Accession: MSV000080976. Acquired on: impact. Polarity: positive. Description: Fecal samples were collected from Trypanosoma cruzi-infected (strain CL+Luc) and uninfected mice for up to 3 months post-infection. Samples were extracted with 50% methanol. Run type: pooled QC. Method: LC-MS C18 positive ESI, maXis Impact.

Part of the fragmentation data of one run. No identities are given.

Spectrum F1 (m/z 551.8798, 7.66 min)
117.095,100 447.259,31 505.298,29 506.306,32 525.354,96 525.849,39

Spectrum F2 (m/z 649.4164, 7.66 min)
103.079,3 117.096,5 131.073,8 175.136,2 471.379,2 613.405,10 613.909,6 614.412,2 647.445,4 649.418,100

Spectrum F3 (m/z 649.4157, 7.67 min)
117.097,4 131.073,6 389.252,3 613.401,9 613.908,9 614.413,2 621.414,2 646.419,2 647.442,6 649.418,100

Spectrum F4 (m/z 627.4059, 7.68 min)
115.081,2 117.095,2 131.075,5 175.138,2 567.364,2 591.395,11 591.888,5 592.400,4 592.887,2 627.402,100

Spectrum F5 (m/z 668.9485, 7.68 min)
99.083,38 117.094,54 131.077,31 175.138,74 635.409,39 635.917,43 642.427,47 642.934,49 665.442,100 665.936,49

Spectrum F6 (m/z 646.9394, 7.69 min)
117.092,99 131.074,100 175.139,66 233.179,55 389.258,47 405.218,36 613.403,79 613.906,68 620.426,72 645.399,70

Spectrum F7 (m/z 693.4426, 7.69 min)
117.096,5 131.074,2 157.107,2 175.139,5 377.180,3 551.307,3 690.457,3 691.399,2 691.473,3 693.443,100

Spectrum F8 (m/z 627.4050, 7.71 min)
103.042,1 117.096,4 131.075,1 175.136,4 371.240,1 535.313,2 591.395,3 592.394,2 598.912,2 627.403,100

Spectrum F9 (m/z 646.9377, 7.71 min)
117.094,71 175.137,100 233.177,73 347.171,50 471.377,43 613.401,74 613.898,45 620.915,48 643.438,60 643.933,43

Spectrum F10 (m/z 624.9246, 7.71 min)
103.043,55 117.094,51 175.138,59 535.311,37 591.389,63 591.888,35 593.344,34 598.398,31 621.414,42 622.029,100

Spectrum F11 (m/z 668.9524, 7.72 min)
99.086,27 117.094,41 175.136,62 233.178,25 635.414,25 635.885,26 642.427,27 665.443,100 665.944,63 667.399,27

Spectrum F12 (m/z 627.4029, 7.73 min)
117.095,3 131.074,2 175.136,3 233.178,2 477.267,1 535.311,1 591.393,1 593.357,1 598.401,2 627.403,100

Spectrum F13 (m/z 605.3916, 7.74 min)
108.089,2 117.097,3 131.073,2 165.095,4 175.138,3 549.332,2 569.378,3 576.392,3 576.888,2 605.390,100

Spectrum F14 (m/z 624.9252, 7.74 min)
103.043,34 117.095,100 175.135,76 313.202,36 419.224,34 477.274,41 591.390,39 598.395,81 621.419,53 622.023,72

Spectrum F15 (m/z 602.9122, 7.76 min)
108.091,36 117.095,100 131.074,38 165.095,81 175.138,52 389.254,60 491.288,61 549.331,41 569.876,51 576.398,55

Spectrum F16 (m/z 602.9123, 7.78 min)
87.049,49 117.094,100 165.095,47 175.136,71 375.202,46 433.248,55 549.317,58 576.388,66 576.889,51 599.403,47

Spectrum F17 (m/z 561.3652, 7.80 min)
131.073,8 175.138,5 525.350,34 525.856,18 526.355,7 558.016,6 558.357,13 558.702,9 559.381,7 561.362,100

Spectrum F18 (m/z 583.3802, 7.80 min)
117.095,3 131.075,2 175.138,2 313.202,2 331.216,2 487.321,2 547.867,3 554.385,2 554.894,2 583.376,100

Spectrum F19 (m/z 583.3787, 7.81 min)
99.085,2 117.095,3 131.076,2 175.137,3 447.262,2 547.867,2 554.379,4 554.878,2 563.332,2 583.376,100

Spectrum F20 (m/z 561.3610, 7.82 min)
131.073,5 525.357,30 525.855,16 526.342,9 558.024,23 558.366,8 558.692,6 559.033,6 559.390,8 561.363,100

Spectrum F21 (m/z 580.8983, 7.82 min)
117.094,65 233.178,72 389.213,90 505.293,56 547.365,48 554.375,68 554.875,100 563.334,57 579.343,53

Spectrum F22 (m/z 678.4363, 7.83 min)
131.073,17 642.427,12 642.927,15 643.428,11 674.895,4 676.417,17 678.437,100

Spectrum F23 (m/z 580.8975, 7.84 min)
99.086,31 117.097,78 175.136,62 313.198,33 331.210,32 389.217,41 447.255,39 554.372,100 554.878,38 577.390,36

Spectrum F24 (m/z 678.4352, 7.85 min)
115.081,4 117.094,8 131.075,14 642.426,12 642.924,8 675.406,4 676.412,4 678.435,100

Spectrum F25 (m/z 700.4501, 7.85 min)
117.094,5 131.074,4 157.102,2 175.134,6 184.077,16 664.440,6 664.940,4 700.451,100

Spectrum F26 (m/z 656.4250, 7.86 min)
115.079,5 117.094,4 131.074,24 620.412,18 620.920,7 621.413,6 656.425,100

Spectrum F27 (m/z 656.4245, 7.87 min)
131.073,12 175.139,5 620.415,11 620.913,10 654.399,4 656.422,100

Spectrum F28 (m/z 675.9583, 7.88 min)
59.055,27 117.096,53 131.074,100 157.110,23 175.136,59 642.430,79 642.922,31 672.450,38

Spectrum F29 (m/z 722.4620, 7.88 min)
99.084,4 115.078,2 117.095,6 157.128,3 175.137,2 233.180,3 377.182,2 667.390,2 693.453,2 722.462,100

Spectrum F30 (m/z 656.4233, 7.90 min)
117.093,4 131.074,2 157.124,3 175.136,4 233.177,2 419.224,2 620.418,5 620.910,3 621.410,2 656.422,100

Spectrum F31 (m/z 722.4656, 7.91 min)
87.048,3 117.095,5 175.137,4 180.091,3 233.178,3 389.252,3 435.217,2 609.344,2 686.973,2 722.463,100

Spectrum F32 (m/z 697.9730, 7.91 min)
99.084,30 117.094,91 175.136,46 186.130,27 233.178,34 333.163,23 447.299,23 671.445,30 694.465,100 694.959,47

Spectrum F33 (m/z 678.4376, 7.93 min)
103.043,1 117.094,3 157.126,1 175.137,3 186.126,1 233.178,3 331.214,2 447.292,1 649.431,1 678.437,100

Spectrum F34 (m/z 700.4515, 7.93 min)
103.043,2 117.094,4 131.075,2 175.135,3 184.076,11 391.196,2 447.289,2 671.440,2 681.411,4 700.450,100

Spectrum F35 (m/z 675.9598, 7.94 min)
117.094,84 118.098,37 131.072,50 163.102,36 175.135,87 186.130,59 233.178,73 521.300,48 579.334,48 672.445,100

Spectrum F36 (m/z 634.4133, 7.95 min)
117.094,4 175.138,3 389.251,2 433.240,2 447.303,2 605.406,2 605.901,2 607.349,1 631.455,2 634.412,100

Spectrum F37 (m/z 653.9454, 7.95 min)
103.043,56 117.094,100 175.134,76 186.131,40 313.199,39 535.305,40 593.351,47 627.420,59 650.443,47 651.402,57

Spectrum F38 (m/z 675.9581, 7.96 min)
117.094,56 133.090,20 175.136,44 313.203,34 347.173,24 637.380,38 649.937,17 672.450,100 672.951,36 673.446,19

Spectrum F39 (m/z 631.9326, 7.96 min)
117.095,100 157.107,21 175.135,65 313.200,23 390.245,20 433.238,22 491.284,28 605.408,29 605.910,30 628.411,34

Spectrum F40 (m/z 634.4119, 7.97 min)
117.094,3 175.137,2 317.162,2 375.201,3 389.253,2 433.246,2 605.411,2 605.908,2 607.365,2 634.413,100

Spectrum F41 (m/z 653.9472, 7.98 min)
103.042,43 117.096,94 175.138,100 233.179,51 361.183,38 477.269,64 627.431,35 627.924,36 650.437,74 651.395,53

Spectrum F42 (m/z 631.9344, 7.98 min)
87.050,50 117.094,88 175.137,72 233.178,73 375.200,54 389.258,51 433.247,59 605.404,100 628.417,77 629.450,66

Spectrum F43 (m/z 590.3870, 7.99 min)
115.080,4 117.096,8 131.073,7 554.372,49 554.873,29 555.377,10 555.861,4 590.385,100

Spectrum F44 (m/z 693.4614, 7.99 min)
117.093,15 131.075,10 175.140,7 389.258,7 656.433,12 656.929,8 689.940,7 690.430,28 691.456,34 693.460,100

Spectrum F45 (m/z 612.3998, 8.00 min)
87.048,3 117.094,5 175.137,3 447.292,3 552.036,2 576.879,2 583.401,4 583.891,3 609.373,3 612.400,100

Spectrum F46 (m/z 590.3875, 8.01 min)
117.092,4 131.072,4 313.200,4 533.015,5 554.374,30 554.876,20 555.373,6 587.395,5 587.442,4 590.385,100

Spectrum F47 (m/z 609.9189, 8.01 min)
175.135,69 313.200,65 331.176,53 447.255,78 563.353,45 583.391,82 606.408,45 606.733,65 607.052,84 607.411,100

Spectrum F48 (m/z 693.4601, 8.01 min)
103.043,6 117.094,9 131.076,20 175.139,10 177.114,7 656.424,18 656.929,13 690.435,22 691.463,36 693.462,100

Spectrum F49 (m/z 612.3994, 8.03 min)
87.049,2 117.094,4 157.124,2 175.137,3 447.260,3 505.300,2 583.397,6 583.898,3 584.398,2 612.397,100

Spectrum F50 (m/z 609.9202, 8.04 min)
108.088,28 117.057,79 117.096,60 175.099,35 331.176,28 389.220,57 447.290,28 563.331,28 583.399,100 583.902,61

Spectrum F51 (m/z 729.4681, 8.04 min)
87.048,6 117.094,12 131.073,7 175.135,4 313.203,4 693.961,4 694.468,4 729.470,100

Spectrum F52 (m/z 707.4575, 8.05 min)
131.074,20 175.134,4 184.077,58 185.081,9 189.115,4 193.116,4 671.448,7 671.938,8 707.457,100

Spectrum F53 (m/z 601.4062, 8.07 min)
175.138,7 319.199,19 325.210,8 337.209,100 338.214,21 355.221,15 389.220,6 505.302,10 563.343,8 598.386,7

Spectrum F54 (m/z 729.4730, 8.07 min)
99.084,2 108.089,2 115.078,3 117.095,4 157.107,2 175.137,7 186.129,2 233.181,4 313.202,3 729.471,100

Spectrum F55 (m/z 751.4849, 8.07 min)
103.044,2 117.095,10 175.137,5 186.126,3 233.174,3 447.292,3 667.384,3 722.982,3 725.426,4 751.483,100

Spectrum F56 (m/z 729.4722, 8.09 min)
115.080,2 117.094,6 157.106,4 175.138,6 186.128,2 389.247,3 447.298,2 507.285,2 681.403,2 729.472,100

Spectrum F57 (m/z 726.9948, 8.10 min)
87.049,29 117.095,100 175.139,89 233.179,33 449.241,32 507.283,40 623.359,33 681.409,30 723.487,90 723.991,44

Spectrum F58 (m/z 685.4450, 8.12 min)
87.048,2 103.043,2 117.094,4 157.124,2 175.136,3 186.130,2 361.187,2 419.227,2 656.446,2 685.446,100

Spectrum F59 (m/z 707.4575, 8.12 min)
103.043,2 117.095,6 175.134,4 184.077,10 186.126,3 389.257,3 463.259,2 637.372,3 695.417,3 707.459,100

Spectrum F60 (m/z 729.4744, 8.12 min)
117.096,4 157.128,2 175.137,6 186.128,2 313.202,2 389.252,2 391.193,2 623.366,2 681.415,2 729.472,100

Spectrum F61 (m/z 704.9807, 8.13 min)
103.043,13 115.080,10 117.094,30 157.108,9 175.135,14 184.077,100 233.177,14 637.381,12 695.419,9 701.474,20

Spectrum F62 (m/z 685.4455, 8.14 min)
103.043,2 117.094,4 175.137,5 233.179,2 361.186,2 389.252,2 477.266,2 535.310,2 651.401,2 685.445,100

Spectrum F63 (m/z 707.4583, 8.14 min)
117.095,6 175.138,6 184.077,13 186.129,3 233.179,3 389.251,3 447.293,2 505.335,2 695.416,2 707.459,100

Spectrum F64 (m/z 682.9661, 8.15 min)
99.084,35 117.095,100 175.138,61 233.178,45 361.188,37 419.230,40 535.307,41 593.358,52 651.391,41 679.445,49

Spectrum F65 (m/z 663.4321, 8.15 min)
99.084,2 117.094,6 157.130,1 175.138,5 186.129,2 233.179,2 317.159,1 375.200,2 661.456,2 663.432,100

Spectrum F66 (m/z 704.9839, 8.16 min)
99.086,12 117.095,20 157.107,9 175.135,20 184.077,100 331.212,9 579.336,10 700.967,15 701.469,35 701.975,17

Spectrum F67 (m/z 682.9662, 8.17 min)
103.043,43 117.094,64 157.106,35 175.138,48 233.179,42 389.255,46 477.271,43 651.387,54 679.459,100 679.958,40

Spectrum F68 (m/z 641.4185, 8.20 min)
117.096,7 131.074,3 157.125,3 175.136,6 505.329,3 581.373,3 582.046,4 612.922,5 613.422,3 641.418,100

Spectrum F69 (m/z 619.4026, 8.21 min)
117.095,6 186.125,4 403.238,7 583.392,26 583.901,28 584.394,9 616.391,6 616.725,6 619.402,100

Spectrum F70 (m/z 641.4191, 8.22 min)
87.048,3 117.059,3 117.096,7 175.139,4 389.212,3 447.257,2 582.251,2 612.416,4 621.378,2 641.418,100

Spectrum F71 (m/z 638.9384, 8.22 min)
117.094,68 175.137,56 186.127,38 389.215,40 505.299,39 581.245,87 612.414,100 612.915,73 635.433,35 637.311,46

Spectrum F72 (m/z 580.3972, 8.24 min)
117.094,46 313.199,61 354.071,42 389.252,100 397.370,47 447.291,56 505.331,46 563.371,42 577.041,43 577.372,47

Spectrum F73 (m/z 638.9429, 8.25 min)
117.095,44 175.138,35 393.086,50 525.181,34 581.245,100 582.244,28 612.414,33 612.911,29 635.401,29 637.309,42

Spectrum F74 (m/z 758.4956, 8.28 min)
103.042,3 117.095,11 157.108,3 175.137,6 186.125,4 447.295,4 565.321,4 623.365,4 739.446,4 758.491,100

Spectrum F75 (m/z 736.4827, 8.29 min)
117.095,8 157.107,3 157.128,3 175.137,6 186.126,3 233.178,4 389.252,3 447.296,3 579.332,3 736.479,100

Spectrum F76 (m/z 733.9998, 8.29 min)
87.050,37 117.094,100 157.105,45 157.127,43 175.136,88 233.176,42 389.254,44 463.253,38 505.342,50 730.484,39

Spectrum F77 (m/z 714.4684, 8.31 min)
87.048,2 117.094,5 157.108,2 175.136,4 233.177,2 389.252,3 447.295,3 651.399,3 709.438,2 714.467,100

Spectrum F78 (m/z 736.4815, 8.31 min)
99.087,2 103.043,3 117.094,6 175.136,4 389.255,3 447.293,3 505.335,4 637.384,3 695.421,2 736.479,100

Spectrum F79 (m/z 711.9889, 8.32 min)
115.081,32 117.095,100 175.136,81 186.129,37 233.177,36 389.250,36 593.346,32 651.391,43 709.441,41 710.428,35

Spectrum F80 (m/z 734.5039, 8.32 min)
103.043,72 117.095,95 175.136,100 233.178,48 313.203,41 331.208,42 389.252,34 405.215,45 447.298,46 505.329,43

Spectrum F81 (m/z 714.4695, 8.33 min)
117.095,4 157.107,3 175.137,4 186.128,2 389.252,3 447.292,3 593.356,2 651.392,2 709.435,2 714.467,100

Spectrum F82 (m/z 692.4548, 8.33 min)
117.094,5 175.137,3 233.177,3 375.203,2 433.245,2 491.286,3 549.325,2 607.368,2 665.421,2 692.454,100

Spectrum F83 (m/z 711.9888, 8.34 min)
115.078,34 117.094,100 175.138,68 186.128,37 419.224,49 535.312,39 708.471,65 708.792,41 709.121,48 709.448,66

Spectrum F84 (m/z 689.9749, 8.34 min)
103.043,53 117.095,100 157.127,35 175.136,56 233.177,49 375.201,31 433.245,32 607.374,34 663.442,45 665.409,39

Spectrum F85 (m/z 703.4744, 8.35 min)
117.095,15 157.125,12 175.137,19 184.077,100 205.109,13 535.308,12 651.389,11 699.947,15 700.449,26 700.960,21

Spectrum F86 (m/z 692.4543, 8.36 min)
103.042,3 117.096,5 175.137,3 313.200,2 375.202,2 389.252,2 433.250,3 663.450,3 665.410,2 692.453,100

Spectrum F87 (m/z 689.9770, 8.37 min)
103.040,42 117.095,87 175.137,100 186.128,42 233.179,72 375.203,54 389.253,49 607.369,53 666.411,39 686.462,36

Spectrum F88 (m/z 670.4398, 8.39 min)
117.094,9 157.107,3 157.124,4 175.135,5 233.184,3 505.323,3 563.340,4 641.436,5 641.944,3 670.440,100

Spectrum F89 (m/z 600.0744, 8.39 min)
115.078,36 117.095,76 157.127,44 175.136,68 313.204,41 389.253,88 447.296,100 505.336,78 563.381,59 597.352,40

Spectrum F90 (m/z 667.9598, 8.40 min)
117.094,75 175.136,49 233.176,42 389.214,39 389.258,47 447.293,41 641.432,34 664.764,100 665.096,60 665.440,67

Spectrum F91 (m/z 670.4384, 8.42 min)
99.086,2 117.094,4 175.137,5 389.220,3 447.258,3 563.344,3 621.407,2 641.440,2 641.946,3 670.439,100

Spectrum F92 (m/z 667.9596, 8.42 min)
117.060,28 117.094,48 175.136,48 233.178,36 505.336,31 641.441,32 641.941,34 664.761,88 665.094,100 665.433,68

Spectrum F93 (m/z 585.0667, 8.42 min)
117.094,90 133.089,81 175.137,70 233.179,52 447.299,100 495.279,60 505.335,60 553.321,60 582.368,56 583.392,52

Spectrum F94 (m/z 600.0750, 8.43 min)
117.095,100 133.089,73 233.173,59 255.165,38 389.253,75 447.295,71 481.268,41 505.334,48 563.376,69 597.351,38

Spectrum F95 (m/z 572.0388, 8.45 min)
117.095,17 175.136,8 313.202,14 331.214,9 371.245,8 389.247,12 393.209,7 447.290,12 570.370,7 572.039,100

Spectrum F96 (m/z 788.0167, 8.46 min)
99.085,4 103.043,4 117.094,9 175.136,10 186.128,4 233.178,5 447.292,5 681.405,5 739.446,4 788.013,100

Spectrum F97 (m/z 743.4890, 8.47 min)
87.049,3 117.094,8 175.136,5 186.129,3 389.254,3 447.298,4 477.273,4 505.337,4 563.375,3 743.487,100

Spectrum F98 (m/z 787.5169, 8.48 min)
115.080,6 117.096,13 175.137,12 186.128,5 233.180,4 389.256,6 447.300,5 681.401,3 739.450,5 787.514,100

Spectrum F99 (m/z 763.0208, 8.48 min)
99.085,36 117.095,100 175.137,71 186.127,40 233.177,41 389.253,48 637.373,35 753.464,47 759.515,51 760.005,37

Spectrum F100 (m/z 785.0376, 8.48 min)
117.094,58 157.108,21 158.080,19 175.135,44 186.128,21 233.180,28 781.023,49 781.528,100 782.028,50 782.532,22

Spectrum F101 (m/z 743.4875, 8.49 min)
117.095,5 175.137,6 186.129,3 389.253,3 419.228,3 447.295,3 535.311,3 651.393,4 709.436,3 743.487,100

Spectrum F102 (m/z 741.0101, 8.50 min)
99.085,43 117.095,100 175.137,73 215.148,33 233.177,44 389.251,57 409.270,36 651.391,34 709.439,39 737.491,39

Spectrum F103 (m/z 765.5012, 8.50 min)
99.087,3 117.096,10 175.137,7 186.127,3 233.178,5 313.201,3 389.253,4 447.296,4 695.422,3 765.502,100

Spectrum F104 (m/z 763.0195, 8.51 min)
99.084,31 115.080,23 117.095,60 175.137,36 389.252,33 521.294,25 759.014,34 759.512,100 759.847,24 760.010,59

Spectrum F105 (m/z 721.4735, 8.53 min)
117.094,6 175.135,3 233.176,3 375.200,3 389.251,3 433.240,3 447.297,3 665.410,3 718.460,3 721.474,100

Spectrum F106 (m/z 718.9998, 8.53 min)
103.042,57 117.095,97 175.135,100 186.128,35 233.178,61 331.217,34 389.254,45 433.240,45 607.367,50 665.407,35

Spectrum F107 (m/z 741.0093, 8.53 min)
117.095,70 157.125,35 175.138,48 186.130,44 233.178,48 389.253,37 563.379,29 709.439,31 737.497,100 737.994,40

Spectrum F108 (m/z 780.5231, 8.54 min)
117.096,11 157.108,6 157.125,7 175.136,9 186.126,8 233.178,6 313.199,7 389.253,7 778.871,16 780.523,100

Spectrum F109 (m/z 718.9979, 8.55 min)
99.085,33 103.044,38 117.094,100 175.137,73 313.200,37 389.249,52 433.245,61 447.295,38 505.339,34 607.367,38

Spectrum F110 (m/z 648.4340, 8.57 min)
117.095,11 175.135,11 313.202,10 389.255,11 505.337,11 612.414,29 612.914,28 613.428,10 645.082,14 648.428,100

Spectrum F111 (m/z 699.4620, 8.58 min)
117.059,2 117.095,7 175.136,5 184.078,5 255.160,2 447.275,3 621.382,3 639.426,2 679.432,2 699.459,100

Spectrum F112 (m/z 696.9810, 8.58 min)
117.095,100 133.089,42 157.126,35 175.137,70 177.118,28 233.180,42 389.251,27 505.305,30 621.388,30 670.465,30

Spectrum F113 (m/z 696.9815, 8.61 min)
115.080,37 117.095,100 157.123,55 175.137,61 389.252,35 505.304,54 505.337,42 621.396,37 670.951,43 679.422,38

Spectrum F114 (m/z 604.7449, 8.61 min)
117.096,86 133.091,49 175.137,57 177.118,49 331.210,50 389.256,100 437.234,46 447.295,69 505.338,74 520.323,50

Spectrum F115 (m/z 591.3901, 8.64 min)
117.095,16 175.134,8 233.177,5 331.213,6 389.254,10 393.211,7 447.298,11 498.312,5 505.339,9 591.386,100

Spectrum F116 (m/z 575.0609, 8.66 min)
117.095,57 133.090,46 175.136,40 331.208,60 349.191,50 389.251,87 447.293,100 448.293,61 505.330,66 572.373,36

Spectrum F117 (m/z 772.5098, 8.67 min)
99.084,4 117.096,8 175.136,7 233.179,4 389.254,4 447.292,5 505.336,4 535.313,3 767.478,4 772.509,100

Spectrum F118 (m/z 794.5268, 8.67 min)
117.094,12 157.110,5 157.124,4 175.136,8 186.126,4 233.180,5 505.339,4 695.421,5 753.459,4 794.524,100
